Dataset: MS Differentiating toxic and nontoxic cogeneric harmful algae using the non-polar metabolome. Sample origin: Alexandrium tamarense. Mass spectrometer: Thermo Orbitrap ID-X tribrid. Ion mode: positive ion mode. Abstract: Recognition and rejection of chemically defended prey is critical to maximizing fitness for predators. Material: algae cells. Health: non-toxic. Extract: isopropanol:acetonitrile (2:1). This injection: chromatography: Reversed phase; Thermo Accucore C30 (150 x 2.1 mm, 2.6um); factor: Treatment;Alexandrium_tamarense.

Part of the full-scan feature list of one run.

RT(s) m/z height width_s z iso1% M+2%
465 1078.880 2.0e6 5 1 92 42
465 1024.833 1.8e6 3 1 69 -
465 1824.431 1.2e6 5 - - -
465 1874.447 1.1e6 5 - - -
465 173.449 1.1e6 6 - - -
465 804.708 1.0e6 5 1 65 -
465 855.727 8.6e5 8 - - -
465 941.827 6.8e5 6 - - -
465 991.697 6.1e5 6 - - -
465 881.743 6.0e5 11 - - -
465 850.786 5.0e5 4 - - -
465 1682.061 4.1e5 7 - - -
465 1643.404 3.7e5 6 - - -
466 824.770 2.4e6 3 1 50 -
466 956.770 1.4e6 4 1 76 -
466 836.770 1.1e6 4 1 68 -
466 1009.797 9.0e5 4 - - -
466 1110.870 5.3e5 7 1 75 -
466 1945.521 4.7e5 4 - - -
466 1147.852 4.3e5 6 - - -
466 1050.849 3.3e5 4 - - -
466 1851.167 3.2e5 4 - - -
466 1919.506 2.9e6 3 1 119 84
466 1435.158 1.5e6 4 1 81 41
466 999.741 1.5e6 5 1 44 31
466 173.448 1.2e6 6 - - -
466 1946.526 1.1e6 3 - - -
466 1924.461 9.2e5 3 1 104 73
466 1010.817 7.8e5 4 1 79 -
466 1041.713 4.9e5 4 - - -
466 940.687 4.9e5 7 - - -
466 623.503 4.4e5 4 - - -
467 1134.870 3.0e6 6 1 72 29
467 880.739 9.5e5 8 - - -
467 989.699 8.3e5 6 1 79 -
467 961.805 7.1e5 6 - - -
467 1042.717 6.5e5 2 - - -
467 743.678 4.8e5 3 - - -
467 1001.836 3.6e5 3 - - -
467 473.431 3.5e5 6 - - -
467 996.802 3.0e6 4 - - -
467 1472.093 2.2e6 3 1 91 42
467 672.596 1.7e6 3 1 37 -
467 986.816 5.1e5 6 - - -
467 1694.432 4.8e5 2 - - -
467 1745.452 4.0e5 3 - - -
467 982.785 3.6e5 3 - - -
467 1204.947 3.4e5 8 - - -
468 1438.443 7.4e5 3 1 143 -
468 1749.403 5.5e5 3 - - -
468 848.771 4.8e5 3 1 61 -
468 750.559 4.8e5 18 - - -
468 844.730 1.9e6 3 - - -
468 1597.021 1.7e6 4 1 124 75
468 820.739 1.6e6 4 1 59 19
468 1139.825 6.0e5 6 1 84 -
468 1599.440 5.7e5 4 1 157 -
468 1604.437 3.9e5 3 1 46 -
469 1643.508 4.1e5 3 1 107 -
469 871.759 3.3e5 4 - - -
469 834.755 3.2e5 3 - - -
469 847.679 1.2e6 4 1 56 -
469 1166.845 3.2e5 4 - - -
469 448.327 3.1e5 6 - - -
470 1025.757 1.1e6 3 1 52 29
470 413.266 8.4e5 4 1 25 -
470 1046.817 6.8e5 4 1 82 30
470 1090.880 6.2e5 3 1 79 30
470 436.342 5.6e5 7 - - -
470 1607.043 3.7e5 6 1 137 78
470 1615.455 3.5e5 3 1 77 58
470 1105.899 3.1e5 3 - - -
471 1586.161 2.6e6 3 1 87 55
471 925.726 1.6e6 3 1 68 25
471 1487.200 1.5e6 3 1 81 50
471 904.776 5.2e5 3 1 80 -
471 1461.184 5.2e5 4 1 109 50
471 1141.841 5.0e5 4 1 61 27
471 932.770 4.9e5 9 1 66 -
471 999.820 4.4e5 3 1 45 -
471 998.818 4.4e5 4 - - -
471 976.833 3.5e5 3 1 78 -
472 922.777 2.9e6 3 1 20 -
472 1148.864 2.4e6 3 1 83 40
472 975.741 1.8e6 4 1 66 29
472 856.739 8.9e5 9 1 56 -
472 948.802 5.9e5 3 1 47 48
472 866.781 3.9e5 3 1 48 -
472 947.790 3.8e5 3 - - -
472 906.755 2.0e6 4 1 56 -
472 1072.833 1.2e6 4 1 83 -
472 1040.864 1.1e6 5 1 80 -
472 1054.880 1.1e6 3 1 59 40
472 1161.888 7.2e5 13 1 35 -
472 684.650 4.6e5 4 - - -
472 1642.247 4.0e5 3 1 115 54
472 831.727 4.0e5 6 1 60 -
473 849.694 3.0e6 5 1 61 17
473 1136.885 1.6e6 8 - - -
473 1660.085 1.1e6 4 1 65 -
